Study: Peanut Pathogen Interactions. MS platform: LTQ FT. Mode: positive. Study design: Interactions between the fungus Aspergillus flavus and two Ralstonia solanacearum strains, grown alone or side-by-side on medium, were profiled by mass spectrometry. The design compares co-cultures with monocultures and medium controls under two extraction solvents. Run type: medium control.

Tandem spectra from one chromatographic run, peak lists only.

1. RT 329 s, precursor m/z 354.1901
{"mz": [241.0901, 255.0844, 264.3320, 266.9642, 269.0259, 281.0894, 283.1345, 284.7787, 309.0831, 310.1469, 311.1090, 319.2082, 323.1670, 336.2797, 337.1620, 338.1040, 339.0901], "ab": [65, 52, 53, 999, 57, 62, 40, 278, 86, 56, 60, 54, 46, 308, 295, 46, 57]}

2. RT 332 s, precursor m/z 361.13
{"mz": [128.9644, 229.1377, 247.0559, 263.1375, 268.2087, 270.2042, 298.2440, 300.1760, 301.1267, 314.1364, 315.0883, 316.1930, 317.2637, 325.1044, 329.1949, 342.1145, 343.0945, 344.1202], "ab": [169, 198, 221, 182, 118, 113, 187, 129, 135, 207, 183, 144, 136, 146, 138, 734, 999, 416]}

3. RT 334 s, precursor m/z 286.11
{"mz": [99.8948, 153.9871, 155.0518, 195.2260, 211.0748, 212.0776, 226.1043, 239.1487, 240.1254, 241.1115, 257.0847, 258.1049, 267.1196, 268.1725, 269.0821], "ab": [46, 73, 79, 56, 53, 44, 85, 105, 121, 48, 57, 44, 85, 999, 163]}

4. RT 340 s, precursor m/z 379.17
{"mz": [210.0384, 211.1446, 266.0647, 293.1399, 294.1760, 295.2425, 304.1735, 308.1934, 319.0599, 332.1086, 333.1912, 334.2763, 335.2029, 347.2918, 351.1886, 360.3061, 361.1469, 362.0914], "ab": [161, 155, 148, 135, 476, 809, 619, 167, 193, 136, 202, 164, 175, 820, 190, 752, 999, 283]}

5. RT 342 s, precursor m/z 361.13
{"mz": [128.9910, 146.9967, 229.0365, 247.0856, 263.0915, 270.2003, 271.1172, 298.2919, 301.1521, 314.1691, 315.0991, 316.2722, 324.3777, 329.1465, 342.1843, 343.1646, 344.2346, 351.8301], "ab": [195, 115, 163, 155, 141, 100, 154, 146, 107, 132, 160, 128, 117, 122, 733, 999, 423, 125]}

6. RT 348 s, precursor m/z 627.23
{"mz": [438.2210, 464.1584, 498.2399, 513.2993, 514.2216, 539.2529, 580.3658, 582.2838, 583.3564, 590.2168, 591.2595, 594.2914, 595.2639, 608.2617, 609.2479, 610.2438, 617.3132, 618.1542], "ab": [152, 131, 126, 199, 124, 195, 127, 214, 188, 125, 607, 137, 110, 999, 953, 121, 117, 120]}

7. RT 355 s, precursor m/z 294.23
{"mz": [129.0012, 132.0252, 248.0475, 276.0876, 277.1698], "ab": [473, 65, 64, 999, 179]}

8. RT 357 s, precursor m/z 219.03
{"mz": [71.9472, 73.9391, 85.9419, 131.8944, 158.9197, 172.9920, 174.9503, 191.0907, 201.0532, 203.1481], "ab": [44, 54, 147, 192, 88, 724, 53, 56, 999, 114]}

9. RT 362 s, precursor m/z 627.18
{"mz": [464.2578, 480.2500, 495.1936, 511.1992, 513.3136, 539.2031, 551.1792, 569.3438, 581.4302, 582.2878, 583.2690, 590.2220, 591.2914, 594.2065, 608.2375, 609.2256, 610.1932, 617.6432], "ab": [140, 106, 114, 125, 116, 167, 93, 127, 102, 173, 189, 110, 563, 174, 999, 710, 109, 149]}

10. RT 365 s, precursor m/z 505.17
{"mz": [281.1822, 282.3189, 283.1394, 331.3322, 343.0815, 375.1138, 389.3117, 417.1393, 432.2050, 445.2358, 446.2482, 459.2600, 461.2741, 473.2370, 477.2209, 486.4380, 487.2161, 488.2706], "ab": [267, 203, 218, 177, 169, 159, 170, 184, 243, 378, 152, 429, 329, 263, 155, 427, 999, 341]}

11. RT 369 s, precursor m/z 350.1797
{"mz": [157.0159, 192.1160, 210.0236, 238.1639, 275.0035, 278.1198, 288.1680, 291.0835, 304.1218, 305.0949, 306.1259, 307.1525, 319.2509, 321.1707, 323.1161, 332.1628, 333.1068, 334.1594], "ab": [188, 329, 999, 115, 149, 113, 204, 165, 645, 277, 112, 213, 198, 119, 122, 383, 822, 126]}

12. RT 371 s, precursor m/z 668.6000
{"mz": [509.2782, 551.3118, 552.3632, 581.2538, 593.1980, 607.3542, 609.3809, 622.4742, 623.3204, 624.2766, 631.3105, 635.3309, 636.3485, 639.2759, 649.2700, 650.2733, 651.2758, 658.5654], "ab": [78, 79, 84, 69, 87, 79, 93, 70, 301, 140, 86, 999, 288, 72, 631, 619, 189, 71]}

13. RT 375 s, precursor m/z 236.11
{"mz": [109.9100, 141.1102, 163.0717, 164.1413, 165.1316, 167.0867, 176.2162, 178.9967, 180.0910, 190.0558, 191.0160, 191.9570, 193.0710, 200.1420, 208.0429, 217.9875, 218.9966, 220.8406], "ab": [86, 86, 188, 97, 118, 157, 70, 141, 87, 943, 276, 105, 231, 117, 999, 649, 229, 159]}

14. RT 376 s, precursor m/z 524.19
{"mz": [349.1943, 353.0486, 393.2989, 419.2998, 433.1317, 435.3312, 437.2346, 449.3752, 463.1847, 464.2191, 467.3165, 477.2202, 479.2303, 487.0938, 491.2294, 493.0435, 505.2600, 506.2663], "ab": [183, 140, 338, 232, 158, 145, 382, 217, 999, 104, 122, 158, 529, 111, 454, 211, 747, 393]}

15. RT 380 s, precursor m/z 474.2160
{"mz": [163.0195, 261.0788, 312.0955, 327.2492, 342.3436, 343.0427, 357.1358, 361.1562, 415.2376, 430.2109, 431.1911, 438.2370, 439.2196, 443.2194, 456.1887, 457.1811, 458.1772, 465.3865], "ab": [270, 90, 100, 90, 109, 395, 257, 115, 132, 89, 94, 105, 124, 86, 999, 593, 145, 148]}

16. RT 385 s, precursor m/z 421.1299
{"mz": [146.9258, 240.0998, 259.0569, 308.1328, 321.0754, 322.2115, 338.2171, 347.1246, 349.1801, 375.1747, 376.1571, 377.1785, 386.1993, 389.1753, 403.1790, 404.1631, 405.1596, 412.4958], "ab": [154, 98, 97, 123, 999, 137, 90, 185, 94, 103, 82, 162, 104, 81, 390, 635, 120, 92]}

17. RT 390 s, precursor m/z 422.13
{"mz": [146.9247, 240.1241, 259.0443, 308.1434, 321.1004, 322.1102, 338.1823, 347.1133, 348.1366, 349.1524, 375.2110, 376.2060, 377.1970, 386.1587, 403.1453, 404.1581, 405.1462, 412.5015], "ab": [160, 106, 93, 121, 999, 162, 106, 186, 86, 102, 84, 103, 145, 133, 381, 717, 147, 94]}

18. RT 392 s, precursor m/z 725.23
{"mz": [468.2607, 551.2963, 552.3167, 577.4509, 611.2991, 625.3448, 651.3520, 665.3079, 669.2544, 680.3499, 681.3058, 688.4095, 689.3435, 692.3438, 693.3735, 706.2936, 707.3080, 708.2332], "ab": [201, 226, 274, 135, 145, 130, 249, 140, 144, 358, 276, 138, 183, 260, 402, 856, 999, 320]}

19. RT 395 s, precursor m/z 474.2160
{"mz": [162.9641, 263.0641, 312.1653, 342.3220, 343.0402, 357.1274, 360.0954, 361.1631, 415.2467, 430.1512, 431.1920, 438.1565, 439.2527, 443.2322, 456.1703, 457.1597, 458.1994, 465.4409], "ab": [259, 92, 110, 106, 381, 294, 123, 138, 161, 119, 131, 113, 162, 98, 999, 654, 159, 119]}

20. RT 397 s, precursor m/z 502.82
{"mz": [280.9466, 331.2589, 340.2225, 371.1268, 389.2249, 415.0482, 430.2739, 441.1735, 443.2294, 444.2516, 456.1882, 458.2472, 459.2662, 464.3310, 467.0787, 484.2795, 485.1543, 486.2856], "ab": [271, 79, 80, 116, 89, 107, 109, 75, 999, 136, 89, 204, 183, 157, 111, 424, 526, 104]}

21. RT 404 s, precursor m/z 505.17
{"mz": [263.1323, 331.2990, 339.1399, 358.2202, 375.2775, 376.2512, 389.2796, 391.2012, 417.3321, 431.4181, 445.1007, 447.1702, 459.1875, 460.1868, 468.2730, 469.2932, 486.2803, 487.2568], "ab": [149, 186, 178, 130, 138, 208, 172, 711, 140, 225, 248, 135, 142, 179, 142, 120, 999, 797]}

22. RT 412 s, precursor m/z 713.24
{"mz": [333.1332, 334.2443, 434.1993, 600.2540, 641.3219, 653.2927, 655.3309, 656.2906, 657.3156, 668.3405, 669.2754, 676.4191, 677.3320, 680.3866, 681.3440, 694.2733, 695.2880, 696.2661], "ab": [93, 121, 120, 118, 206, 120, 155, 547, 165, 214, 285, 98, 127, 487, 295, 570, 999, 146]}

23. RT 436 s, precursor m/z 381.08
{"mz": [156.0582, 218.9868, 249.0896, 267.1023, 275.0580, 283.0884, 291.2109, 307.2564, 309.2195, 321.1598, 334.1427, 335.1480, 345.1272, 348.2436, 349.1784, 362.1617, 363.0871, 364.0112], "ab": [237, 88, 130, 113, 70, 137, 73, 75, 69, 80, 166, 132, 90, 206, 122, 539, 999, 109]}

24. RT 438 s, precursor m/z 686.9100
{"mz": [459.2746, 507.2019, 524.1787, 525.2244, 573.2765, 587.2124, 612.4163, 626.2196, 627.1603, 641.5139, 642.3498, 643.2520, 650.2845, 654.4243, 655.4271, 668.2905, 669.2788, 670.2743], "ab": [158, 104, 135, 223, 104, 102, 120, 96, 199, 164, 256, 155, 102, 136, 106, 999, 878, 167]}

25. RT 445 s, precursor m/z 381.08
{"mz": [155.9529, 219.0708, 249.0898, 267.2115, 283.0336, 307.1423, 308.1641, 321.0068, 334.2698, 335.3262, 337.1284, 345.2050, 348.2800, 349.1958, 362.1341, 363.0934, 364.1479, 371.2245], "ab": [255, 64, 171, 82, 65, 80, 66, 138, 225, 123, 80, 104, 245, 91, 503, 999, 110, 62]}

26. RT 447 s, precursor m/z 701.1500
{"mz": [419.1920, 539.2719, 613.3792, 656.3000, 657.3600, 668.3357, 669.2827, 682.2289, 683.3123], "ab": [459, 999, 69, 42, 48, 42, 52, 159, 148]}

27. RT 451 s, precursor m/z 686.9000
{"mz": [375.2798, 419.1757, 459.2417, 524.4178, 525.1672, 555.3315, 571.3147, 573.3833, 587.2910, 626.2255, 627.2711, 642.3075, 643.3638, 650.3514, 651.2541, 654.3375, 668.2665, 669.2777], "ab": [108, 128, 274, 111, 219, 126, 139, 151, 114, 126, 187, 247, 131, 136, 119, 211, 999, 802]}

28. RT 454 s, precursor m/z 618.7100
{"mz": [350.9372, 375.2479, 419.1760, 455.1001, 456.0851, 499.3078, 501.1884, 503.3628, 529.2314, 547.2529, 558.2084, 573.2468, 574.2375, 582.2278, 583.2808, 586.1964, 600.2033, 601.2251], "ab": [105, 140, 158, 273, 868, 97, 96, 150, 95, 113, 100, 95, 209, 140, 124, 101, 999, 345]}

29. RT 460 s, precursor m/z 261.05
{"mz": [83.9476, 129.0331, 130.0078, 146.9559, 147.9959, 197.1870, 215.1013, 233.0825, 242.1521, 243.1048, 244.1856], "ab": [184, 999, 68, 254, 158, 62, 64, 57, 405, 722, 57]}

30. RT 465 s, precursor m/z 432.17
{"mz": [263.0764, 269.0658, 270.0461, 300.1402, 301.0774, 312.1893, 317.1609, 325.0936, 343.0408, 386.1301, 387.2397, 388.1625, 395.1447, 396.2001, 413.2084, 414.1693, 415.1894, 422.4826], "ab": [110, 104, 101, 117, 121, 108, 141, 186, 104, 100, 141, 109, 145, 125, 770, 999, 322, 137]}

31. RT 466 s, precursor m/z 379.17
{"mz": [209.9239, 217.0428, 266.1609, 294.3387, 295.2423, 303.1797, 304.1508, 305.1002, 307.0697, 323.2358, 332.1512, 333.2640, 346.4099, 347.2615, 351.1266, 360.2479, 361.1192, 362.1376], "ab": [209, 201, 133, 429, 416, 324, 652, 129, 164, 183, 141, 163, 155, 999, 131, 508, 921, 176]}

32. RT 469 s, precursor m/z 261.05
{"mz": [83.9136, 85.9521, 128.9440, 130.0045, 147.0445, 148.0289, 197.0998, 200.9479, 215.0140, 233.1620, 242.1624, 243.1064, 244.1383], "ab": [168, 52, 999, 68, 256, 101, 44, 46, 53, 93, 431, 652, 54]}

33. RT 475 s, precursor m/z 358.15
{"mz": [123.0511, 128.9873, 129.9823, 147.0455, 183.0963, 201.1291, 226.0754, 244.0821, 258.0946, 268.0489, 276.1997, 284.2034, 286.1151, 311.0641, 312.2916, 315.0909, 339.2021, 340.1553], "ab": [172, 198, 242, 342, 246, 343, 190, 179, 372, 238, 799, 556, 307, 267, 198, 195, 754, 999]}

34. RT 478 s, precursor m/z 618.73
{"mz": [419.2270, 455.1277, 456.1654, 499.4507, 501.2018, 503.2576, 505.2903, 529.1003, 574.2273, 575.2889, 582.1742, 586.4916, 588.2694, 590.2393, 600.2874, 601.2715, 608.8534, 609.4915], "ab": [226, 392, 999, 117, 99, 103, 136, 156, 168, 101, 111, 93, 91, 91, 893, 371, 91, 100]}

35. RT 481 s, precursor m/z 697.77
{"mz": [283.1707, 368.2361, 379.2413, 396.2155, 415.1616, 469.2599, 565.2639, 566.3145, 584.3027, 612.5098, 635.3362, 637.3220, 641.2152, 653.2877, 661.1285, 665.2282, 679.3098, 680.2789], "ab": [109, 105, 134, 275, 117, 72, 88, 72, 89, 77, 99, 76, 102, 192, 91, 283, 999, 434]}

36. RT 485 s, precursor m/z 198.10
{"mz": [110.0136, 113.9152, 125.8511, 130.0053, 137.9789, 141.9356, 152.0516, 153.8622, 154.9550, 155.9900, 166.1054, 167.9502, 169.0105, 170.0164, 171.0372, 180.0539, 181.0302, 188.1454], "ab": [76, 87, 108, 65, 175, 128, 948, 249, 198, 483, 84, 180, 66, 999, 181, 681, 343, 169]}

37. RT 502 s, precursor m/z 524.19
{"mz": [261.1314, 262.9825, 360.2588, 393.2252, 407.3411, 410.2076, 437.1870, 449.3069, 463.2933, 464.2540, 466.9886, 479.2990, 480.1589, 491.3415, 495.2466, 505.2794, 506.2333, 514.8111], "ab": [186, 291, 286, 239, 140, 198, 307, 280, 413, 151, 271, 598, 195, 426, 188, 999, 912, 235]}

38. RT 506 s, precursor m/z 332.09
{"mz": [121.8933, 128.9442, 209.1004, 240.2467, 241.0243, 270.2479, 272.0515, 273.2136, 284.2626, 285.2220, 286.1531, 287.2644, 288.1832, 295.1721, 296.1462, 300.0470, 313.1911, 314.1713], "ab": [127, 115, 100, 726, 127, 209, 92, 83, 989, 100, 254, 112, 177, 124, 146, 384, 547, 999]}

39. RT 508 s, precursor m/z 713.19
{"mz": [597.2779, 598.2662, 599.2180, 600.3464, 613.3375, 641.3319, 655.3389, 656.2625, 657.2773, 668.3422, 669.2935, 677.2352, 679.5309, 680.3832, 681.4119, 694.2681, 695.2621, 696.2814], "ab": [121, 97, 117, 123, 97, 121, 187, 688, 240, 234, 270, 107, 134, 406, 258, 720, 999, 210]}

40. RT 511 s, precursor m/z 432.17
{"mz": [269.0675, 270.1011, 300.1103, 301.1270, 312.1717, 317.1454, 324.8841, 346.9598, 372.1911, 387.1833, 388.2151, 395.1248, 396.1435, 399.1051, 413.1792, 414.1396, 415.1454, 422.9015], "ab": [105, 98, 130, 121, 103, 136, 201, 100, 117, 121, 109, 146, 126, 108, 736, 999, 288, 128]}

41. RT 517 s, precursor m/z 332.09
{"mz": [122.0082, 129.0661, 135.9578, 209.0513, 240.2301, 242.1578, 270.2911, 271.1674, 273.2010, 284.2553, 286.1319, 287.1477, 288.1298, 295.2414, 296.1823, 300.0740, 313.1790, 314.1841], "ab": [134, 138, 133, 97, 598, 105, 214, 92, 99, 798, 161, 94, 189, 149, 163, 440, 507, 999]}

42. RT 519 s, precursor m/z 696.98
{"mz": [415.2955, 508.3062, 522.3283, 527.2432, 581.2306, 583.3726, 634.3527, 636.3063, 639.3390, 640.3289, 652.2231, 653.2986, 660.2688, 664.3849, 665.3877, 678.2829, 679.2711, 680.2729], "ab": [98, 103, 121, 123, 110, 99, 153, 93, 109, 169, 216, 181, 101, 177, 143, 807, 999, 123]}

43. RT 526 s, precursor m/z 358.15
{"mz": [129.0560, 129.9472, 147.0368, 183.0321, 201.1608, 211.0660, 240.0546, 258.1318, 276.2054, 283.1166, 284.0862, 286.0926, 298.2784, 311.1284, 312.1017, 315.1868, 339.1867, 340.2202], "ab": [273, 263, 510, 232, 417, 197, 235, 316, 960, 178, 703, 494, 198, 349, 174, 233, 999, 979]}

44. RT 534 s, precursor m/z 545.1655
{"mz": [286.0993, 375.1475, 381.1658, 383.3164, 384.1623, 399.2456, 400.1864, 415.2653, 432.2579, 433.3033, 487.2782, 500.2663, 502.3028, 503.2366, 504.2126, 510.2325, 528.2485, 529.2241], "ab": [121, 206, 97, 91, 112, 288, 114, 124, 93, 157, 149, 109, 199, 127, 106, 142, 999, 554]}

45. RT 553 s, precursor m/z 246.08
{"mz": [85.9887, 105.9359, 128.9948, 133.0588, 146.9843, 157.0757, 175.1043, 185.1071, 186.1329, 187.1086, 200.1165, 202.1662, 211.0995, 217.0751, 218.0548, 228.1136, 229.0926, 236.8339], "ab": [159, 67, 407, 141, 322, 85, 165, 76, 104, 70, 238, 67, 72, 140, 159, 999, 959, 72]}

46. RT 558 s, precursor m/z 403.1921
{"mz": [136.0178, 194.0267, 260.1925, 271.1696, 272.1149, 284.2357, 288.2072, 290.1874, 291.1678, 330.1384, 344.1689, 358.1042, 360.1889, 368.1992, 385.2109, 386.1682, 387.1381, 394.8449], "ab": [930, 142, 86, 87, 90, 142, 175, 154, 97, 104, 83, 113, 158, 124, 310, 999, 163, 190]}

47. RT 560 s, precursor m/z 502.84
{"mz": [281.1505, 288.1281, 340.2061, 369.1783, 371.2780, 389.1749, 414.8573, 430.2407, 441.3558, 442.4666, 443.2436, 444.2340, 458.1308, 459.1639, 471.3800, 484.1797, 485.2159, 486.2140], "ab": [180, 196, 101, 104, 145, 415, 138, 209, 97, 122, 956, 118, 302, 110, 101, 999, 658, 105]}

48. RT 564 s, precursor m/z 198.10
{"mz": [83.9030, 84.9441, 111.9693, 126.0666, 128.0523, 151.9217, 153.0857, 153.9899, 155.1351, 156.0169, 168.0107, 170.0340, 171.0845, 174.0866, 180.0124, 181.0706, 183.1493, 189.0168], "ab": [103, 170, 128, 143, 84, 999, 114, 206, 95, 449, 308, 933, 153, 95, 765, 341, 205, 88]}

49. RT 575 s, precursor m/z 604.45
{"mz": [375.2009, 457.2907, 472.1780, 490.2440, 491.2167, 505.1838, 530.3702, 559.3036, 560.2173, 561.3322, 562.2859, 567.2695, 568.2355, 571.3986, 585.3032, 586.2725, 587.2971, 594.7002], "ab": [264, 137, 132, 175, 173, 221, 122, 275, 227, 324, 126, 124, 135, 144, 937, 999, 350, 205]}

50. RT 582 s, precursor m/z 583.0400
{"mz": [420.1758, 421.2233, 435.2067, 436.1523, 469.1181, 495.2857, 507.2382, 509.2391, 510.2724, 520.1384, 522.2313, 538.2164, 539.1956, 546.1555, 547.2916, 550.2726, 564.2333, 565.2401], "ab": [146, 276, 145, 88, 128, 173, 82, 124, 91, 93, 101, 280, 112, 84, 437, 243, 999, 671]}

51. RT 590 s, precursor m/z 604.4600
{"mz": [375.1995, 376.2571, 438.3035, 457.2681, 490.2777, 491.2268, 505.2606, 558.2446, 559.2449, 560.1830, 561.3060, 568.2524, 571.3596, 572.3724, 585.2764, 586.3018, 587.3281, 594.6957], "ab": [271, 130, 141, 161, 157, 149, 148, 128, 176, 164, 260, 167, 207, 139, 932, 999, 343, 305]}

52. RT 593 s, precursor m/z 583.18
{"mz": [354.1484, 420.1334, 421.1849, 451.2565, 467.1705, 469.2821, 507.2239, 508.4382, 509.1848, 525.3124, 538.2673, 539.3503, 547.3134, 550.4189, 564.2463, 565.2415, 566.3064, 573.4902], "ab": [98, 104, 184, 104, 104, 115, 112, 144, 123, 113, 197, 143, 308, 170, 999, 827, 119, 166]}

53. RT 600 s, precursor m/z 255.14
{"mz": [109.9782, 156.0927, 165.1620, 181.0417, 194.0689, 195.0280, 196.0179, 209.0366, 211.1051, 213.0919, 219.0594, 223.1064, 226.9406, 237.0587, 238.1917], "ab": [50, 60, 59, 53, 523, 999, 498, 105, 77, 70, 40, 64, 75, 644, 427]}
